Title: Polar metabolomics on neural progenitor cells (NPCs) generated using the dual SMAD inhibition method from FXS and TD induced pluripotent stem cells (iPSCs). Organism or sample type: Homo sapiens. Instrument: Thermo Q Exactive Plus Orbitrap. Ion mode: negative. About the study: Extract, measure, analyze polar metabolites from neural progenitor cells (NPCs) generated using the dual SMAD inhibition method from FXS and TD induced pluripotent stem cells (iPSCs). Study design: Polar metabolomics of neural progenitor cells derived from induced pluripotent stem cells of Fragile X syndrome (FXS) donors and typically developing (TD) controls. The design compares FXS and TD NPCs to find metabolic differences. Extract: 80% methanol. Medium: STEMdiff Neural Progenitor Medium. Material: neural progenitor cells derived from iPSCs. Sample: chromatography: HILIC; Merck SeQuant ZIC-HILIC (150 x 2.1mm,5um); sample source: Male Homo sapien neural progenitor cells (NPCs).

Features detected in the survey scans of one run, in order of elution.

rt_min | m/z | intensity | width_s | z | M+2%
15.74 | 154.025 | 1.7e5 | 13 | - | -
15.74 | 152.082 | 1.4e5 | 35 | - | -
15.74 | 187.081 | 1.3e5 | 9 | - | -
15.77 | 194.056 | 2.2e5 | 10 | - | -
15.77 | 174.041 | 2.2e5 | 10 | - | -
15.77 | 135.038 | 1.6e5 | 29 | - | -
15.77 | 139.061 | 1.5e5 | 29 | - | -
15.77 | 197.083 | 1.2e5 | 16 | - | -
15.77 | 96.019 | 1.2e5 | 23 | - | -
15.77 | 106.036 | 1.2e5 | 10 | - | -
15.77 | 121.059 | 1.2e5 | 23 | - | -
15.79 | 212.057 | 1.8e5 | 17 | - | -
15.79 | 186.067 | 1.3e5 | 17 | - | -
15.81 | 118.003 | 3.5e5 | 29 | - | -
15.81 | 220.084 | 2.7e5 | 7 | - | -
15.81 | 132.039 | 2.1e5 | 29 | - | -
15.81 | 188.046 | 1.9e5 | 16 | - | -
15.81 | 102.018 | 1.7e5 | 13 | - | -
15.81 | 85.003 | 1.7e5 | 20 | - | -
15.81 | 186.041 | 1.5e5 | 10 | - | -
15.81 | 195.052 | 1.5e5 | 35 | - | -
15.81 | 174.030 | 1.5e5 | 25 | - | -
15.81 | 160.070 | 1.4e5 | 51 | - | -
15.91 | 107.037 | 2.8e5 | 7 | - | -
15.91 | 221.068 | 2.1e5 | 9 | - | -
15.91 | 166.025 | 1.6e5 | 10 | - | -
15.91 | 93.027 | 1.2e5 | 14 | - | -
15.98 | 171.030 | 1.3e5 | 16 | - | -
15.98 | 118.950 | 1.3e5 | 46 | - | -
15.98 | 188.082 | 1.3e5 | 23 | - | -
16.08 | 158.054 | 1.3e5 | 17 | - | -
16.13 | 144.019 | 1.9e5 | 29 | - | -
16.13 | 172.070 | 1.3e5 | 19 | - | -
16.13 | 166.025 | 1.3e5 | 7 | - | -
16.13 | 131.043 | 1.2e5 | 6 | - | -
16.13 | 149.071 | 1.2e5 | 9 | - | -
16.15 | 117.020 | 4.8e5 | 6 | - | -
16.15 | 92.013 | 1.4e5 | 22 | - | -
16.15 | 106.048 | 1.3e5 | 36 | - | -
16.15 | 122.054 | 1.2e5 | 30 | - | -
16.15 | 192.088 | 1.2e5 | 19 | - | -
16.15 | 219.052 | 1.2e5 | 13 | - | -
16.30 | 117.020 | 4.3e5 | 6 | - | -
16.30 | 186.067 | 1.3e5 | 6 | - | -
16.37 | 76.987 | 4.3e5 | 9 | - | -
16.37 | 149.082 | 1.5e5 | 22 | - | -
16.37 | 85.039 | 1.3e5 | 42 | - | -
16.37 | 187.081 | 1.2e5 | 19 | - | -
16.39 | 117.020 | 5.1e5 | 6 | - | -
16.39 | 203.068 | 1.2e5 | 12 | - | -
